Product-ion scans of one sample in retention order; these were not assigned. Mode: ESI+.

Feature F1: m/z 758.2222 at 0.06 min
149.0447:15 167.0553:23 225.0428:21 239.0948:32 281.0510:13 285.0093:13 299.0616:100 344.9775:13 355.0700:20 359.0284:45 415.0372:18 429.0891:26 503.1080:26 758.2233:13

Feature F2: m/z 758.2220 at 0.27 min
149.0447:21 167.0551:27 225.0427:19 239.0947:32 281.0509:12 285.0098:11 299.0615:100 344.9768:12 355.0698:23 359.0281:43 415.0365:21 429.0885:29 503.1079:32 758.2225:16

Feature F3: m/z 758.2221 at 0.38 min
91.0571:13 149.0448:20 167.0552:24 225.0428:17 239.0947:25 281.0516:10 285.0094:11 299.0617:100 344.9764:19 355.0704:18 359.0284:45 415.0371:16 429.0890:25 503.1075:28

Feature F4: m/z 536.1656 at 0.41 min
80.9477:10 90.9764:7 91.0571:9 149.0445:10 167.0553:19 222.8772:7 281.0507:13 299.0617:100 344.9763:22 359.0287:12 361.3366:6 415.0360:22 503.1075:18 519.1372:8

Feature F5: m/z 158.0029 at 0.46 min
78.9968:25 97.0073:100 106.9917:44 111.9681:6 125.0023:96

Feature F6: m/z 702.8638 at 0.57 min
90.9765:17 158.9639:27 226.9512:100 294.9385:7 362.9259:32 430.9130:19

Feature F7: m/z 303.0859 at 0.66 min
60.0807:5 85.0281:6 97.0281:5 109.0283:6 123.0551:8 126.0546:5 141.0656:6 187.1117:6 199.0535:5 200.0569:9 259.1298:12 285.0743:7 285.1479:8 303.0856:100

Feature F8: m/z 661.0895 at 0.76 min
93.0543:6 219.0439:5 240.9952:11 283.0057:15 319.0688:4 325.0164:10 343.0269:100 361.0374:20 435.0740:30 467.0097:14 533.0200:6 569.0411:7 661.0880:23

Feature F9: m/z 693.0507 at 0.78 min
314.9674:13 338.9674:4 372.9875:9 374.9885:100 392.9991:18 467.0356:15 582.9922:5 693.0500:4

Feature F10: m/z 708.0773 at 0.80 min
312.9701:5 336.9703:5 354.9811:5 372.9915:100 465.0396:28 513.9556:7 580.9976:8 599.0081:5 691.0564:9

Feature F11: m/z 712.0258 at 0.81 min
115.0372:30 319.9290:25 341.0541:55 376.9880:100 393.9665:32 394.9735:59 411.9770:30 412.9846:24 453.9877:93 469.0366:24 518.9583:30 608.9904:29 695.0536:36 712.0331:99

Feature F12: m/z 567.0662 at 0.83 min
77.0435:5 115.0363:43 169.1601:5 179.1897:5 188.2241:6 230.9932:26 249.0040:16 257.1395:6 267.0146:6 276.2989:6 341.0513:100 454.4428:5 495.9950:6 567.0667:25

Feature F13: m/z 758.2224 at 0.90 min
91.0571:17 149.0446:21 167.0552:28 221.0847:16 225.0428:24 239.0949:36 281.0516:18 299.0616:100 344.9758:21 355.0692:28 359.0281:56 415.0372:32 429.0888:27 503.1080:34

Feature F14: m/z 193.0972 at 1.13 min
91.0540:7 105.0697:12 109.0647:7 119.0852:11 133.1010:9 134.0963:9 137.0457:8 147.0803:9 147.1166:6 151.0864:6 175.0751:5 175.0863:12 176.0706:12 193.0970:100

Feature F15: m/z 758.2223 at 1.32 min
91.0572:12 149.0448:15 167.0553:28 221.0838:10 225.0427:17 239.0949:26 281.0517:16 299.0617:100 344.9766:12 355.0700:20 359.0286:37 415.0366:27 429.0888:23 503.1077:25

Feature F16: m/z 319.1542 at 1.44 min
60.0806:16 67.0414:13 125.0166:58 219.0585:100 278.1321:74

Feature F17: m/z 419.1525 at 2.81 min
149.0233:3 157.9893:2 257.0994:3 262.7250:2 289.8589:3 396.1468:2 419.1519:100

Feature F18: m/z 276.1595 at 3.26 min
173.1070:17 191.1175:6 229.0968:52 247.1075:34 261.1231:100

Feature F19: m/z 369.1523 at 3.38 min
70.0649:5 95.8616:4 110.0711:6 128.1069:8 184.7829:4 223.0942:10 238.8665:4 250.7914:4 300.0215:4 327.0777:7 350.3824:4 351.1923:7 351.2310:6 369.1515:100

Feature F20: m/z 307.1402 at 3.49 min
137.0456:17 216.1254:5 229.1331:11 275.1386:100 289.1542:11

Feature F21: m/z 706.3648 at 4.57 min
290.2136:5 382.2619:100 544.3161:46 706.3704:98

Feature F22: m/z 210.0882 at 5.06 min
109.1009:5 130.0673:20 146.0940:51 161.0315:4 177.0583:39 178.0341:21 193.0851:77 194.0610:52 210.0878:100

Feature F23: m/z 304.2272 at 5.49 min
180.8879:2 208.8828:6 226.8933:6 230.1367:8 244.1165:2 257.1282:2 258.1316:38 280.8678:3 286.1266:10 286.1800:3 304.2270:100

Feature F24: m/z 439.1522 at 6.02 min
67.9499:2 99.0441:2 116.1067:3 133.1009:2 152.8767:2 200.1955:2 230.1030:3 251.2266:2 257.7864:2 401.1774:5 415.3336:2 421.1824:2 421.3062:5 439.1525:100

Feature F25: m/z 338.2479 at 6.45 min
70.0648:7 109.1007:4 204.1380:19 210.1020:5 216.1380:11 254.1285:88 256.2632:4 273.8466:5 303.1591:4 306.2066:6 320.1854:14 320.2219:11 321.1693:4 338.2479:100

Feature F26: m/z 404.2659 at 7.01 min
136.0615:100 137.0585:10 137.0648:31 387.2580:5

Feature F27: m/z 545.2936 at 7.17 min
383.2408:1 417.1728:19 431.1884:13 545.2927:100

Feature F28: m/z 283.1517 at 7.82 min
81.0695:5 93.0695:5 95.0851:6 107.0851:5 119.0488:9 119.0852:5 123.0801:4 135.0803:5 163.1114:5 208.8831:9 231.8989:7 236.8783:5 241.8838:5 283.1512:100

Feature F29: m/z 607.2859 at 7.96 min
457.2046:30 471.2204:5 553.2984:10 569.2935:6 571.3090:95 607.2849:100

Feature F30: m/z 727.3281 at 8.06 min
529.2977:17 691.3500:100 727.3267:74

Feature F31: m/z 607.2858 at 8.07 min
445.2040:11 457.2040:23 553.2979:12 571.3083:100 607.2847:86

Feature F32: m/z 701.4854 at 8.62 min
137.0467:59 387.2422:9 405.2529:13 415.2738:11 433.2845:14 701.4907:100

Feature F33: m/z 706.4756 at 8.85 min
154.1237:13 246.1717:9 284.2969:9 285.3002:9 306.1933:12 313.2760:20 484.4036:11 510.4919:18 511.4956:27 512.4986:69 529.5065:11 530.5093:38 544.4250:90 706.4794:100

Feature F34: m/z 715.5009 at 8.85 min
137.0467:49 387.2420:13 405.2528:7 415.2737:11 419.2685:5 433.2844:3 447.3000:6 715.5059:100

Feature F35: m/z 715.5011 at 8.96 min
137.0467:55 387.2421:8 405.2529:8 415.2736:5 419.2687:7 433.2845:8 447.3000:8 715.5068:100

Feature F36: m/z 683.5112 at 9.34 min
137.0456:83 387.2391:4 405.2497:10 415.3069:31 683.5109:100

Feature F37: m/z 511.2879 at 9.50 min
81.0696:5 95.0853:9 109.1010:5 228.2318:23 266.2838:23 284.2943:40 302.3050:8 476.4816:6 494.4920:100

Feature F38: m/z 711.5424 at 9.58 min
137.0467:46 415.2745:4 415.3101:25 433.2843:5 534.4901:2 535.4936:10 711.5422:100

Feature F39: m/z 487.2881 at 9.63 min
81.0698:58 89.0597:77 93.0695:65 95.0854:87 97.0646:56 107.0854:63 109.1010:90 121.1011:61 123.1167:58 125.0958:83 135.1165:66 445.2315:100 470.2540:85 470.2908:94

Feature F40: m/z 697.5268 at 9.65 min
137.0457:72 415.3064:35 419.2649:9 429.1728:15 509.2715:23 697.5250:100

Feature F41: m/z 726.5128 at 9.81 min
137.0467:21 138.0500:3 415.3101:5 416.3132:7 550.4850:32 726.5180:100

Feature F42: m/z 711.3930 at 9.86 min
125.0969:1 225.1113:1 243.0857:1 291.1952:1 347.2220:1 443.1924:9 509.2763:13 534.4896:1 535.4935:4 549.3441:1 711.3983:100

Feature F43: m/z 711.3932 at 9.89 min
125.0969:7 240.1222:9 292.1980:6 443.1924:42 444.1956:48 458.2038:10 486.4194:13 495.2971:21 509.2761:41 510.2796:100 534.4896:13 535.4927:13 536.4965:47 682.4222:7

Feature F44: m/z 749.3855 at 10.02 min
443.1886:10 511.2875:20 713.4079:82 749.3839:100

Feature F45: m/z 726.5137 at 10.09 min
496.3297:2 550.4345:1 550.4863:28 726.5202:100

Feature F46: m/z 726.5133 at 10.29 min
306.2791:3 482.3127:12 550.4849:26 592.4961:1 726.5185:100

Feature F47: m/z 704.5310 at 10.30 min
184.0745:33 267.2895:19 284.2968:52 285.3001:53 286.3032:19 461.3338:25 462.3361:36 510.4919:26 511.4951:39 512.4982:100 528.5031:14 529.5060:16 530.5093:53 688.5331:14

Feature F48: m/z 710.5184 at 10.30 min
496.3282:1 534.4899:29 710.5237:100

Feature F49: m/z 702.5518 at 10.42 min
95.0860:7 113.0239:7 155.0349:10 172.0616:7 173.0456:12 266.2862:14 284.2969:91 326.3079:13 438.3250:7 456.3356:9 474.3464:43 494.4974:6 512.5081:23 702.5576:100

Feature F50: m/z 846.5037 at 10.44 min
290.2111:26 308.2217:11 313.2733:11 364.2480:5 382.2587:17 620.4892:100 846.5027:17

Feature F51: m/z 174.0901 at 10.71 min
65.0258:7 92.0367:42 106.0525:12 132.0556:16 133.0634:100 174.0901:31

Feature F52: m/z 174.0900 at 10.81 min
65.0258:10 92.0367:56 93.0445:4 106.0524:13 132.0556:20 133.0634:100 174.0901:30

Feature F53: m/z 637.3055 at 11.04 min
147.1166:6 337.0235:23 393.0865:18 469.1172:7 525.1802:36 581.2429:100 637.3057:55

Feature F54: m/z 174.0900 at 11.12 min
65.0258:16 92.0367:92 106.0524:14 132.0555:16 133.0633:100 147.0790:8 174.0900:65

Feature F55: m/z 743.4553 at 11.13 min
127.0290:1 267.2162:2 269.1360:2 313.2725:3 460.6945:2 482.2267:2 487.2152:5 497.3094:15 514.1574:2 542.6708:2 569.6699:2 743.4548:100

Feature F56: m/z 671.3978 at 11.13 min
83.9545:28 85.0880:27 460.2062:28 497.3060:45 498.3102:100

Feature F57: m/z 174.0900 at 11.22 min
65.0258:15 92.0367:100 106.0524:15 132.0555:15 133.0633:98 147.0790:8 174.0900:53

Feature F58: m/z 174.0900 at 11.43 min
65.0258:17 92.0367:100 106.0524:14 132.0555:14 133.0633:78 147.0790:6 174.0900:43

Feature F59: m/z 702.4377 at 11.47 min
85.9569:4 169.9703:5 184.9196:5 227.9803:4 359.1052:4 395.3596:4 571.0914:4 702.4451:100

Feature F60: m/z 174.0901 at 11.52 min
65.0258:15 92.0367:100 106.0524:13 132.0555:14 133.0633:73 147.0790:6 174.0899:43

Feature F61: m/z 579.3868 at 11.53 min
175.1478:87 193.0549:80 268.1236:100 351.1944:87 437.3754:89 566.2922:87

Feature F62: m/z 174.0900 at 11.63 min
65.0258:15 92.0367:100 106.0524:14 132.0556:13 133.0634:87 147.0790:8 174.0900:62

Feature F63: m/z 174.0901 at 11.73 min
65.0258:15 92.0367:100 106.0524:14 132.0555:14 133.0633:93 147.0790:9 174.0899:79

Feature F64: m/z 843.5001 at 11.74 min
335.2180:5 495.2902:22 497.3070:3 553.2961:7 681.4187:4 693.4147:19 789.5084:5 805.5068:4 807.5171:76 843.4944:100

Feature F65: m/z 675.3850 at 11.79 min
82.9281:42 120.1358:41 155.9777:45 160.0067:46 272.2946:45 357.1518:54 395.3202:56 482.4559:63 500.4658:100

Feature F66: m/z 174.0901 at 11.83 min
65.0258:14 92.0367:100 106.0523:14 132.0555:13 133.0633:89 147.0789:8 174.0899:69

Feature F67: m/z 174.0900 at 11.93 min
65.0258:15 92.0367:100 106.0524:13 132.0555:12 133.0633:84 147.0789:8 174.0899:67

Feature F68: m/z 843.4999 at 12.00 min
333.2032:5 497.3076:18 551.2814:4 807.5210:50 843.4967:100

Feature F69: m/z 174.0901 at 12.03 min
65.0258:15 92.0367:100 106.0524:13 132.0555:13 133.0633:72 147.0790:7 174.0899:48

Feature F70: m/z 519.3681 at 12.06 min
81.0697:7 83.0853:7 85.1009:7 95.0852:7 100.8755:6 109.0281:19 133.1008:8 161.0962:13 189.0906:13 201.9581:6 207.1015:17 225.1118:20 299.0609:12 519.3671:100

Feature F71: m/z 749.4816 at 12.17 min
101.0984:2 112.9105:1 130.9223:2 136.0173:2 136.9855:2 304.9129:3 342.7712:3 392.2234:3 493.2776:5 495.2922:4 497.3089:18 749.4856:100

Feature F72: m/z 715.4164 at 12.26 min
423.2021:7 497.3127:17 679.4451:100 715.4230:48

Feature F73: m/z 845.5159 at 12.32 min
335.2188:3 497.3079:16 553.2973:5 683.4338:12 695.4344:6 709.4486:4 791.5272:5 809.5375:63 845.5142:100

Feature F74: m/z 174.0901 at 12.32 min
65.0258:14 92.0368:100 106.0524:14 132.0556:11 133.0634:94 147.0790:9 174.0900:80

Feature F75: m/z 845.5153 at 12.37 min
497.3082:25 553.2963:6 669.4186:4 683.4327:12 695.4338:13 697.4423:6 791.5256:6 809.5370:100 811.5441:40

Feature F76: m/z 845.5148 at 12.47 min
313.2734:3 335.2188:6 497.3081:29 553.2977:7 683.4341:15 695.4340:11 791.5277:7 809.5376:75 845.5143:100

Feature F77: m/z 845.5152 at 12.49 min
335.2181:6 497.3076:34 498.3118:5 499.3139:4 553.2973:8 683.4337:17 685.4399:5 695.4339:13 697.4402:4 791.5267:8 793.5331:4 809.5369:100 811.5434:43

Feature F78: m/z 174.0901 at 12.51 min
65.0258:15 92.0367:100 106.0524:13 132.0555:12 133.0633:75 147.0790:8 174.0900:63

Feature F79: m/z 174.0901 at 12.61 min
65.0258:15 92.0367:100 106.0524:14 132.0555:11 133.0634:78 147.0790:8 174.0900:60

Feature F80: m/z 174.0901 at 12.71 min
65.0258:14 92.0367:100 106.0524:13 132.0555:11 133.0633:75 147.0790:8 174.0899:63

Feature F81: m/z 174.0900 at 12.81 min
65.0258:15 92.0367:100 106.0524:14 132.0555:11 133.0633:77 147.0790:8 174.0899:67

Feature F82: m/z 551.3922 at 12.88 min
158.8801:1 239.0407:1 239.1247:13 320.3955:1 344.0380:1 461.1631:2 551.3912:100

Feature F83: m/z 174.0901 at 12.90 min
65.0258:14 92.0368:100 106.0524:13 132.0555:11 133.0634:69 147.0790:7 174.0900:55

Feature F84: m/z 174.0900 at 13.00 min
65.0258:16 92.0367:100 106.0523:12 132.0555:11 133.0633:75 147.0789:7 174.0899:50

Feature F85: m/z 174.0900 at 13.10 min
65.0258:16 92.0368:100 106.0524:12 132.0556:11 133.0634:62 147.0790:6 174.0900:45

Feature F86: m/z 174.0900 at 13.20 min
65.0258:13 92.0368:100 106.0524:14 132.0556:11 133.0634:82 147.0790:8 174.0900:63

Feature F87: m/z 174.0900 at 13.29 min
65.0258:16 92.0367:100 106.0524:13 132.0555:12 133.0633:80 147.0790:9 174.0899:70

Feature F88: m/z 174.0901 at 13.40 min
65.0258:15 92.0368:100 106.0524:12 132.0556:11 133.0634:73 147.0790:8 174.0900:65

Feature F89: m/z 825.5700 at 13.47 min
109.1008:1 231.8057:1 313.2726:2 351.2498:3 418.1065:1 418.2518:1 449.4193:1 497.3079:14 556.9919:1 569.3293:6 644.7075:1 789.5105:2 803.8479:1 825.5684:100

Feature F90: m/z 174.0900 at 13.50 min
65.0258:15 92.0367:100 106.0524:13 132.0555:11 133.0634:80 147.0790:8 174.0900:59

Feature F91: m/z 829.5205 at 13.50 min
497.3088:22 537.3035:9 793.5438:100 829.5203:84

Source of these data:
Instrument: Orbitrap Fusion Lumos
Material: algal extract
Method: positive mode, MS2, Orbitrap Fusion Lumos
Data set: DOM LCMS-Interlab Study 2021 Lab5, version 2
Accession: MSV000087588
